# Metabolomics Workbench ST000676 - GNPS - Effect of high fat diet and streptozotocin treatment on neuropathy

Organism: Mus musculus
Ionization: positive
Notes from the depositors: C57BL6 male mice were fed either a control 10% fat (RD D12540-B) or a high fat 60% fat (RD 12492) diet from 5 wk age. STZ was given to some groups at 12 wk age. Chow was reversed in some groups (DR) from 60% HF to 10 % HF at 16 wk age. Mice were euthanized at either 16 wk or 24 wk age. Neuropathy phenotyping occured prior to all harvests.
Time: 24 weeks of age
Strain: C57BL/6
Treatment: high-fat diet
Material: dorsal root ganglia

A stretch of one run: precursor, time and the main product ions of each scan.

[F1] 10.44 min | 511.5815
272.2949:999 273.2987:995 300.3256:107 301.3306:148 338.3797:93 339.3830:216 340.3954:70 341.3948:134 356.3884:133 357.3930:233

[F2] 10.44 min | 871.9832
184.0739:832 573.4893:773 574.4985:711 575.4990:999 589.5181:416 593.6637:391 599.4922:516 601.5222:783 687.6415:341 854.7327:342

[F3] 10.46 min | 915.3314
609.8673:31 610.8730:331 611.8796:379 612.8857:216 613.8889:84 614.8911:9 915.3338:999

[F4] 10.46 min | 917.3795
611.8798:105 612.8851:999 613.8923:628 614.8907:69

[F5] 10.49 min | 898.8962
313.2722:29 339.2918:29 551.5051:62 575.5020:29 577.5182:322 599.5046:783 601.5200:999 603.5309:113 625.5175:151 881.7600:444

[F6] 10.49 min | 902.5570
600.5065:191 601.5172:537 602.5226:972 603.5268:999 604.5386:664 605.5419:662 628.5372:74 629.5420:91 867.7728:70 885.7836:485

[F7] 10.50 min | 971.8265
88.1132:999 89.0720:49 89.1166:100 601.5281:61 602.5304:34 905.7599:41 912.8250:40 968.7551:38

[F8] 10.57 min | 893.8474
59.0633:282 551.5027:240 552.5094:74 576.3853:75 577.5221:999 578.5118:113 578.5345:132 611.5571:77 828.6635:75 833.7524:185

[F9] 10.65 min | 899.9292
578.5223:55 579.5431:34 599.5018:262 600.5068:474 601.5184:999 602.5219:790 603.5356:361 604.5411:77 882.7648:388 883.7774:59

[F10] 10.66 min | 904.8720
601.5214:190 602.5242:530 603.5311:766 604.5386:985 605.5425:999 606.5555:464 607.5579:479 630.5540:48 631.5598:62 887.8006:304

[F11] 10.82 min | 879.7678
265.2521:23 577.5189:657 578.5220:962 579.5335:543 580.5370:817 605.5501:606 606.5535:999 608.5664:23 862.7955:46 877.0055:33

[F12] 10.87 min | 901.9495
184.0716:17 579.5300:28 600.5037:42 601.5186:541 602.5221:999 603.5348:385 604.5352:507 605.5480:20 866.7766:21 884.7778:208

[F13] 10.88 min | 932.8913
603.5297:344 604.5377:463 605.5394:489 630.5553:234 631.5580:412 632.5685:806 633.5730:999 634.5847:255 635.5864:275 915.8235:223

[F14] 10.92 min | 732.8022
184.0742:244 312.3275:172 339.2899:572 340.2932:999 341.2965:595 383.3682:495 392.2908:263 393.2974:506 394.2987:350 590.6603:192

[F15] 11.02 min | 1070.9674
575.5013:221 603.5242:23 603.5468:17 771.6860:179 773.7045:162 797.6990:335 799.7175:109 912.8085:42 1053.9366:104 1070.9670:999

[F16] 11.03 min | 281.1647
121.0268:37 122.0313:41 123.0324:41 149.0226:605 150.0260:776 151.0278:999 205.0850:52 206.0874:53 207.0909:170 281.1653:218

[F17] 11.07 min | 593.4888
284.3312:142 340.3941:163 341.3957:163 591.7875:999

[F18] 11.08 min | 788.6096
184.0736:161 592.6736:61 593.6884:7 603.5333:124 690.6440:6 730.7795:7 788.6199:999

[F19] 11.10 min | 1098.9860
575.5007:35 603.5322:168 797.7066:139 798.7095:34 799.7173:680 800.7159:34 801.7295:35 801.7700:34 1081.9774:563 1098.9883:999

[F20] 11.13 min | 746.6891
161.1291:19 184.0736:183 215.1786:19 310.3045:38 339.2950:26 369.3519:999 603.6301:17 605.5486:533 631.5594:45 631.5868:22

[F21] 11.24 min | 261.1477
98.9753:999 99.9778:488 107.0599:252 140.0032:721 159.0291:513 159.0359:308 160.0016:617 177.0633:433 201.0559:231 201.0719:231

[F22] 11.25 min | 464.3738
74.0979:659 88.1111:116 111.0780:24 149.0213:71 343.0175:164 391.2885:23 431.0975:96 447.1113:65 447.4062:49 464.3803:999

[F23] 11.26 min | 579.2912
301.1416:999 579.2897:175

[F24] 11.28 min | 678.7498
62.0633:28 133.0841:20 291.2330:40 563.5038:29 563.5449:35 618.6851:20 661.4499:168 661.5247:21 661.6871:28 678.7444:999

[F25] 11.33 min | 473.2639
59.0629:130 88.1109:38 226.9899:48 301.1324:28 301.1520:22 361.1909:55 413.2676:235 417.2514:34 455.3711:16 473.2622:999

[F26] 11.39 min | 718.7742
184.0701:15 282.3128:17 339.3056:8 577.5164:110 603.5350:90 622.7166:8 632.7284:9 700.7582:13 701.5004:14 718.7762:999

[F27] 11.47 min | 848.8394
519.5135:73 533.5269:115 549.4883:343 549.5604:442 551.5035:281 575.5011:999 575.5753:549 577.5219:307 577.5938:510 603.5355:76

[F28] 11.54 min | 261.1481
98.9762:999 99.9826:646 141.0533:118 159.9953:126 160.0331:377 178.0564:265 242.9715:155 242.9925:232 243.1608:310 261.1502:602

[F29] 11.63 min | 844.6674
184.0726:653 547.4656:50 547.4897:32 573.4954:72 659.5968:999 690.6335:53 786.5996:73 841.9796:67

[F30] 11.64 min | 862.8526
519.5142:20 533.5289:142 535.5456:24 561.5649:36 563.5750:209 589.5933:220 591.6061:512 605.6238:16 845.8503:21 862.8567:999

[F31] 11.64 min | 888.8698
533.5308:87 559.5470:25 561.5626:45 589.5216:26 589.5923:301 591.6052:59 617.6246:381 703.6624:33 871.8500:31 888.8776:999

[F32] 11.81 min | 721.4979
59.0624:12 184.0770:11 397.2673:24 451.2263:37 580.5227:31 606.5494:278 623.4797:23 704.5408:13 706.7886:16 721.4975:999

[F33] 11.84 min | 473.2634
59.0634:144 88.1141:34 301.1426:34 308.9828:23 357.1382:26 361.1943:42 413.2661:326 413.3421:20 417.2539:23 473.2646:999

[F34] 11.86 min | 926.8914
601.5145:18 603.5338:21 605.5395:13 627.5365:45 629.5441:29 648.7360:999 866.6912:10 909.7911:27

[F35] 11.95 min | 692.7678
272.2939:19 282.3154:69 286.3093:33 300.3257:41 301.1414:94 302.1444:65 413.2665:205 414.2697:311 577.5189:280 692.7623:999

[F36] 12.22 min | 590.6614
133.0849:11 177.1116:9 247.2099:10 284.3306:27 291.2301:20 340.3941:70 447.2557:21 573.3971:101 588.7812:11 590.6583:999

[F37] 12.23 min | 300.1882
88.1136:357 130.9397:195 180.9807:163 197.9447:158 239.9964:462 265.1769:188 282.2823:194 282.3177:311 283.1749:999 283.2607:547

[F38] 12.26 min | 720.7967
272.2950:197 300.3271:88 314.3409:8 338.3811:12 340.3941:18 356.3895:17 579.5353:19 605.5500:148 703.5247:8 720.7974:999

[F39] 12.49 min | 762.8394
184.0725:259 185.0751:42 186.0789:13 272.2958:71 300.3266:12 413.2666:14 577.5218:43 605.5504:11 760.1671:10 762.8428:999
